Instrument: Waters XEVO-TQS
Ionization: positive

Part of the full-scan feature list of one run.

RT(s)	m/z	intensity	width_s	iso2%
318	577.658	7.7e6	5	-
318	652.288	7.5e6	7	-
318	652.544	6.4e6	6	-
318	652.480	4.8e6	6	-
318	578.490	4.6e6	6	-
318	578.426	4.3e6	7	-
318	653.184	4.2e6	4	-
318	652.928	4.0e6	5	-
323	175.770	4.2e6	16	-
323	74.386	4.0e6	20	-
323	216.797	3.8e6	47	-
328	176.154	3.7e6	36	-
330	149.528	4.1e6	28	-
331	696.004	6.5e6	6	-
331	695.876	6.0e6	5	-
331	696.324	5.6e6	4	-
331	695.812	5.3e6	6	-
331	695.620	4.0e6	7	-
332	622.014	1.0e7	7	-
332	622.078	9.6e6	6	-
332	621.694	8.8e6	5	-
332	621.822	7.3e6	8	-
332	696.068	6.7e6	8	-
332	695.940	6.7e6	6	-
332	695.748	6.1e6	7	-
332	696.196	5.9e6	6	-
332	695.684	4.4e6	7	-
332	696.452	4.4e6	4	-
333	622.142	1.3e7	6	-
333	621.886	9.0e6	8	-
333	622.334	8.8e6	6	-
333	621.950	8.7e6	7	-
333	622.206	8.0e6	8	-
333	622.270	7.9e6	7	-
333	621.758	7.6e6	6	-
333	696.260	6.4e6	6	-
333	622.398	6.0e6	8	-
333	622.654	5.8e6	5	-
333	621.630	5.7e6	6	-
333	622.526	5.7e6	10	-
333	622.462	5.2e6	8	-
333	621.566	5.0e6	6	-
333	622.718	4.6e6	4	-
333	696.388	4.5e6	5	-
333	622.590	4.2e6	8	-
333	622.910	3.8e6	4	-
337	189.595	3.8e6	80	-
338	116.885	3.9e6	26	-
341	189.787	3.9e6	10	-
345	740.231	4.7e6	4	-
345	740.167	4.0e6	5	-
347	665.985	7.6e6	8	-
347	666.049	6.6e6	5	-
347	666.113	6.2e6	5	-
347	665.921	6.0e6	6	-
347	666.241	5.6e6	7	-
347	665.857	5.4e6	6	-
347	666.177	5.4e6	5	-
347	665.793	4.5e6	8	-
347	665.665	4.5e6	6	-
347	666.305	3.7e6	4	-
348	665.729	4.8e6	6	-
348	173.594	4.5e6	50	-
349	133.015	4.8e6	44	-
353	226.718	5.6e6	14	-
361	120.470	4.8e6	37	-
362	227.102	6.2e6	50	-
365	191.835	5.2e6	86	-
372	227.294	5.0e6	17	-
383	226.270	4.5e6	19	-
383	74.386	4.2e6	106	-
384	225.694	4.8e6	21	-
384	225.950	4.6e6	19	-
385	226.142	5.6e6	16	-
385	225.758	4.9e6	19	-
385	226.014	4.9e6	14	-
386	225.886	5.2e6	22	-
386	226.078	4.7e6	22	-
390	226.206	4.1e6	18	-
390	139.159	3.8e6	53	-
391	130.006	3.8e6	28	-
392	131.351	4.9e6	145	-
392	194.716	3.9e6	23	-
392	130.262	3.8e6	12	-
392	121.622	3.8e6	7	-
393	175.386	3.7e6	21	-
396	227.294	4.1e6	24	-
398	173.082	3.9e6	29	-
401	175.258	6.0e6	28	-
401	173.146	4.2e6	152	-
403	150.168	6.7e6	26	-
403	190.171	4.2e6	80	-
404	172.762	4.8e6	53	-
404	190.043	4.6e6	19	-
404	119.638	4.5e6	116	-
406	191.707	4.1e6	68	-
406	226.654	3.8e6	124	-
407	225.886	4.2e6	11	-
407	129.942	3.9e6	14	-
407	180.378	3.8e6	37	-
